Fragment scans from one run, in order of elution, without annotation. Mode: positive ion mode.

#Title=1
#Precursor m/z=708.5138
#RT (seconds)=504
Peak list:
'176.049': 7 | '184.961': 4 | '206.026': 4 | '367.024': 3 | '439.194': 16 |
'440.201': 5 | '495.262': 71 | '496.266': 14 | '497.274': 3 | '537.402': 4 |
'551.277': 4 | '551.326': 100 | '552.332': 36 | '553.335': 7 | '595.467': 5 |
'607.390': 96 | '608.399': 45 | '609.404': 13 | '663.453': 70 | '664.460': 41 |
'665.456': 6 | '705.495': 4

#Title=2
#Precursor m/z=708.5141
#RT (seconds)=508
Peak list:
'439.200': 11 | '440.202': 4 | '495.263': 88 | '496.265': 22 | '497.266': 5 |
'551.328': 87 | '552.332': 45 | '553.332': 5 | '607.391': 100 | '608.393': 42 |
'609.396': 10 | '663.455': 72 | '664.459': 40 | '665.456': 6 | '708.516': 3

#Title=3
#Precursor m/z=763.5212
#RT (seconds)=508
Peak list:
'101.044': 100 | '102.048': 17 | '104.080': 70 | '163.989': 6 | '176.048': 8 |
'184.962': 5 | '186.105': 8 | '205.055': 6 | '206.032': 9 | '242.930': 7 |
'295.106': 6 | '495.263': 7 | '496.256': 5 | '498.376': 9 | '502.410': 8 |
'503.405': 5 | '575.506': 13 | '601.525': 7 | '649.457': 8 | '673.529': 22 |
'686.578': 6 | '760.496': 6 | '760.611': 9 | '761.485': 5 | '761.546': 6 |
'761.593': 8 | '761.650': 7

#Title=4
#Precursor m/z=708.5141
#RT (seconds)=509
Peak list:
'439.199': 12 | '440.198': 2 | '495.263': 74 | '496.266': 21 | '497.270': 5 |
'551.326': 99 | '552.331': 34 | '553.334': 5 | '607.390': 100 | '608.395': 38 |
'609.397': 9 | '663.454': 70 | '664.459': 33 | '665.461': 8

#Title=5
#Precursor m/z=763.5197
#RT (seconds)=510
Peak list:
'101.044': 100 | '102.051': 6 | '102.063': 6 | '102.101': 8 | '104.080': 80 |
'105.085': 4 | '120.943': 3 | '205.053': 3 | '236.134': 5 | '259.001': 3 |
'268.893': 3 | '269.950': 3 | '341.204': 3 | '375.233': 3 | '502.404': 3 |
'538.383': 3 | '623.503': 3 | '663.456': 3 | '673.529': 4 | '760.486': 6 |
'760.617': 4 | '761.502': 3 | '761.603': 4

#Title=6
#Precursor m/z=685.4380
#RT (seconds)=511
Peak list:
'683.429': 2 | '685.437': 100

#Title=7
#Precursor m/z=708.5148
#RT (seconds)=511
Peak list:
'383.137': 2 | '439.199': 16 | '440.205': 3 | '495.263': 82 | '496.265': 28 |
'497.271': 5 | '551.327': 100 | '552.330': 37 | '553.337': 9 | '607.390': 97 |
'608.393': 49 | '609.398': 10 | '663.454': 73 | '664.458': 41 | '665.459': 8

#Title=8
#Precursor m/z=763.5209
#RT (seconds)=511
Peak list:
'98.042': 3 | '101.044': 100 | '102.046': 8 | '102.104': 7 | '103.054': 3 |
'104.081': 79 | '184.960': 7 | '206.031': 4 | '437.189': 3 | '495.269': 4 |
'498.373': 4 | '502.415': 3 | '575.509': 3 | '651.456': 3 | '663.448': 6 |
'672.525': 5 | '673.537': 3 | '687.578': 4 | '760.495': 6 | '760.621': 4 |
'761.620': 4

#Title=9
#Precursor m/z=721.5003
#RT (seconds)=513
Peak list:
'95.057': 3 | '120.941': 18 | '133.996': 5 | '160.013': 3 | '162.030': 4 |
'184.960': 4 | '205.050': 5 | '264.231': 5 | '341.204': 7 | '438.198': 4 |
'439.207': 6 | '457.225': 6 | '462.199': 4 | '463.211': 4 | '495.264': 24 |
'496.266': 7 | '551.327': 24 | '552.338': 7 | '599.505': 18 | '600.509': 6 |
'601.517': 24 | '602.520': 9 | '607.392': 17 | '608.394': 7 | '609.395': 5 |
'620.469': 4 | '621.487': 27 | '622.491': 16 | '623.503': 34 | '624.507': 11 |
'663.456': 11 | '664.459': 11 | '685.437': 100 | '686.439': 7 | '718.455': 37 |
'719.457': 17

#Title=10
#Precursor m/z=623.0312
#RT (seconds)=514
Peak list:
'104.078': 5 | '133.995': 8 | '154.950': 6 | '162.029': 8 | '176.047': 10 |
'177.047': 5 | '184.961': 9 | '205.060': 6 | '206.028': 6 | '233.029': 5 |
'245.926': 5 | '269.926': 6 | '289.930': 7 | '290.917': 5 | '309.936': 5 |
'329.952': 5 | '331.943': 8 | '351.954': 6 | '353.947': 5 | '373.966': 6 |
'393.963': 14 | '395.961': 5 | '413.970': 19 | '415.969': 17 | '455.984': 23 |
'457.971': 9 | '475.991': 24 | '477.984': 40 | '478.993': 12 | '540.004': 92 |
'541.015': 11 | '558.014': 25 | '619.403': 5 | '620.451': 11 | '621.394': 5 |
'623.030': 100

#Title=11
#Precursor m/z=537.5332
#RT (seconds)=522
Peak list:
'184.958': 2 | '281.283': 14 | '282.267': 100 | '283.272': 18 | '284.276': 4 |
'299.293': 18 | '300.302': 4 | '537.535': 5

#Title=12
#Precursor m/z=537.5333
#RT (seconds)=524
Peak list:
'281.282': 19 | '282.267': 100 | '283.270': 18 | '284.274': 2 | '299.294': 19 |
'300.296': 4

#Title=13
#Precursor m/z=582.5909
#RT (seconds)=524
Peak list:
'162.030': 2 | '176.009': 2 | '184.960': 5 | '281.284': 32 | '282.198': 2 |
'282.267': 100 | '283.272': 21 | '284.274': 3 | '299.295': 48 | '300.300': 11 |
'537.534': 15 | '538.539': 9 | '539.530': 3

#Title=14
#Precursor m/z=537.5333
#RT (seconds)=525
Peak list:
'133.996': 2 | '176.044': 3 | '184.959': 7 | '281.282': 17 | '282.267': 100 |
'283.269': 27 | '299.294': 16 | '300.295': 3

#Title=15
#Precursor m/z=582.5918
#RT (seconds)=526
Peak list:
'137.034': 6 | '162.051': 5 | '167.981': 6 | '173.084': 6 | '176.046': 31 |
'182.945': 7 | '184.961': 24 | '194.942': 8 | '200.963': 6 | '205.051': 6 |
'206.027': 11 | '242.926': 6 | '281.281': 19 | '282.267': 100 | '283.275': 14 |
'299.292': 47 | '300.299': 10 | '537.532': 18 | '538.536': 15

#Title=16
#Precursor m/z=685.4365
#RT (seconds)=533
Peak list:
'140.047': 5 | '176.047': 16 | '184.964': 9 | '205.052': 6 | '282.267': 13 |
'312.033': 4 | '437.188': 8 | '502.174': 4 | '666.642': 5 | '667.659': 5 |
'683.357': 5 | '683.435': 63 | '685.436': 100

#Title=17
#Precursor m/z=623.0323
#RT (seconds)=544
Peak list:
'154.948': 5 | '162.027': 4 | '184.957': 5 | '205.052': 4 | '274.920': 6 |
'287.938': 6 | '310.994': 4 | '311.936': 5 | '331.945': 19 | '333.940': 6 |
'336.937': 4 | '351.954': 5 | '352.940': 6 | '353.952': 5 | '354.931': 5 |
'393.963': 22 | '395.949': 5 | '413.973': 7 | '415.967': 17 | '455.984': 21 |
'475.988': 13 | '477.985': 37 | '478.990': 4 | '540.005': 83 | '541.004': 15 |
'558.015': 38 | '620.447': 7 | '621.417': 5 | '623.032': 100

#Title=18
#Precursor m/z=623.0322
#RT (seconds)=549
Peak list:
'176.047': 6 | '269.925': 6 | '289.931': 7 | '329.951': 6 | '331.944': 8 |
'351.955': 8 | '353.946': 5 | '393.962': 16 | '413.972': 7 | '415.966': 15 |
'455.984': 19 | '475.987': 16 | '477.985': 33 | '478.997': 4 | '540.004': 83 |
'541.005': 8 | '558.016': 26 | '621.422': 5 | '623.034': 100

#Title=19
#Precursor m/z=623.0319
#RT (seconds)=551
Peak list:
'226.935': 7 | '280.078': 5 | '289.931': 5 | '290.917': 6 | '329.946': 7 |
'331.944': 11 | '351.952': 7 | '353.947': 5 | '393.966': 25 | '395.957': 6 |
'413.971': 10 | '415.967': 19 | '455.981': 11 | '475.992': 12 | '477.987': 28 |
'478.980': 6 | '540.004': 90 | '541.008': 14 | '558.013': 29 | '620.443': 4 |
'623.031': 100

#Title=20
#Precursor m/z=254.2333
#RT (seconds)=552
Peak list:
'72.051': 5 | '81.040': 5 | '83.056': 10 | '97.078': 5 | '111.090': 8 |
'123.091': 11 | '124.014': 7 | '142.139': 5 | '172.067': 6 | '211.206': 5 |
'212.220': 100 | '254.235': 13

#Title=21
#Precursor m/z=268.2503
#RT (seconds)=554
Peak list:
'83.055': 6 | '100.087': 6 | '123.094': 5 | '128.119': 4 | '133.994': 6 |
'136.039': 5 | '170.170': 5 | '186.203': 13 | '203.140': 6 | '211.120': 4 |
'224.222': 7 | '225.220': 6 | '226.238': 100 | '227.240': 6 | '268.253': 20

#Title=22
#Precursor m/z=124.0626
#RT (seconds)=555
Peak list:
'83.032': 26 | '95.030': 5 | '105.018': 4 | '107.034': 9 | '109.050': 5 |
'121.064': 6 | '122.072': 11 | '124.062': 100

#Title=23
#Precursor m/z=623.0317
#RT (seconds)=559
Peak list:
'287.936': 4 | '290.918': 4 | '331.942': 11 | '351.950': 7 | '393.964': 17 |
'413.971': 12 | '415.965': 10 | '455.982': 12 | '457.975': 5 | '475.990': 16 |
'477.987': 28 | '540.005': 74 | '541.005': 7 | '558.017': 19 | '623.031': 100

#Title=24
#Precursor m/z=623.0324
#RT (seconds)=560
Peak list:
'289.932': 7 | '290.915': 4 | '291.927': 4 | '331.945': 9 | '333.937': 4 |
'351.950': 8 | '353.947': 5 | '393.964': 20 | '413.972': 11 | '415.967': 13 |
'455.982': 17 | '457.975': 4 | '475.987': 15 | '477.986': 38 | '540.004': 79 |
'541.008': 8 | '558.015': 25 | '623.032': 100

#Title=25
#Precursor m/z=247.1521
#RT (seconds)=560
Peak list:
'107.034': 4 | '124.062': 100 | '125.064': 8 | '135.947': 6 | '148.065': 23 |
'165.094': 11 | '212.860': 3

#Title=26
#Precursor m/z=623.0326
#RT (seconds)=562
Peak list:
'289.933': 4 | '331.945': 9 | '351.950': 7 | '353.948': 5 | '393.963': 16 |
'413.971': 12 | '415.968': 13 | '455.982': 16 | '457.978': 4 | '475.989': 17 |
'477.986': 34 | '540.004': 85 | '541.006': 9 | '558.016': 26 | '623.032': 100

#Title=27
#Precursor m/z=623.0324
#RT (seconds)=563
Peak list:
'289.932': 6 | '291.928': 4 | '331.944': 8 | '351.951': 8 | '353.947': 4 |
'393.964': 16 | '413.972': 11 | '415.966': 10 | '455.984': 14 | '457.980': 6 |
'475.988': 16 | '477.985': 34 | '478.985': 4 | '540.004': 79 | '541.004': 8 |
'558.013': 26 | '623.032': 100

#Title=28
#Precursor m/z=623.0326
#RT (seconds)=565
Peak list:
'269.921': 5 | '289.930': 6 | '290.916': 4 | '331.943': 10 | '351.950': 7 |
'352.941': 5 | '353.946': 7 | '393.963': 20 | '413.971': 15 | '415.966': 14 |
'455.984': 19 | '457.981': 5 | '475.990': 21 | '477.986': 35 | '540.005': 90 |
'541.006': 9 | '558.016': 30 | '623.033': 100

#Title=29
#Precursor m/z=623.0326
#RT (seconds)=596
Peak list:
'125.967': 4 | '289.932': 7 | '290.914': 5 | '331.946': 9 | '351.952': 8 |
'353.948': 4 | '393.964': 17 | '413.971': 13 | '415.966': 13 | '455.984': 17 |
'457.980': 6 | '475.990': 19 | '477.987': 32 | '478.981': 4 | '540.005': 94 |
'541.007': 10 | '558.016': 29 | '559.020': 4 | '623.032': 100

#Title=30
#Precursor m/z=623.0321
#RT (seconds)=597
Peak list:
'289.930': 5 | '290.916': 4 | '329.951': 4 | '331.944': 11 | '351.951': 8 |
'353.946': 4 | '373.957': 4 | '393.965': 18 | '395.958': 4 | '413.971': 13 |
'415.966': 9 | '455.984': 16 | '457.977': 6 | '475.990': 17 | '477.986': 33 |
'478.976': 4 | '540.004': 85 | '541.007': 10 | '558.016': 28 | '623.031': 100

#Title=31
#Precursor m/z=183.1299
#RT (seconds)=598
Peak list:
'84.930': 9 | '95.947': 7 | '97.941': 100 | '111.940': 5 | '113.939': 46 |
'115.952': 12 | '116.942': 6 | '117.957': 6 | '122.007': 5 | '126.942': 5 |
'128.912': 6 | '131.951': 14 | '141.936': 6 | '158.951': 5 | '159.948': 5 |
'164.965': 6

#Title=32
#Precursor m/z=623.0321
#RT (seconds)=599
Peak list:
'289.931': 6 | '331.943': 9 | '351.952': 6 | '353.946': 4 | '373.957': 4 |
'393.964': 19 | '395.958': 4 | '413.971': 12 | '415.965': 10 | '455.984': 17 |
'457.980': 5 | '475.989': 18 | '477.985': 32 | '540.004': 81 | '541.006': 9 |
'558.016': 28 | '623.032': 100

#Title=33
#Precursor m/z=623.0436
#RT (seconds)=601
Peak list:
'269.929': 4 | '289.937': 5 | '291.933': 4 | '331.951': 9 | '351.957': 8 |
'393.971': 18 | '395.966': 4 | '413.979': 10 | '415.972': 11 | '455.990': 15 |
'457.987': 5 | '475.999': 18 | '477.994': 32 | '540.015': 84 | '541.018': 7 |
'558.027': 27 | '623.043': 100

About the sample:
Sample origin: Ramaria formosa
MS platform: impact HD
Run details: material: mushroom fruiting body tissue; extract: methanol; setting: wild collected, mushroom festival, rural
Dataset: Mount Pisgah Mushrooms 2019 Samples
Tags: Mushrooms, Mount Pisgah
Repository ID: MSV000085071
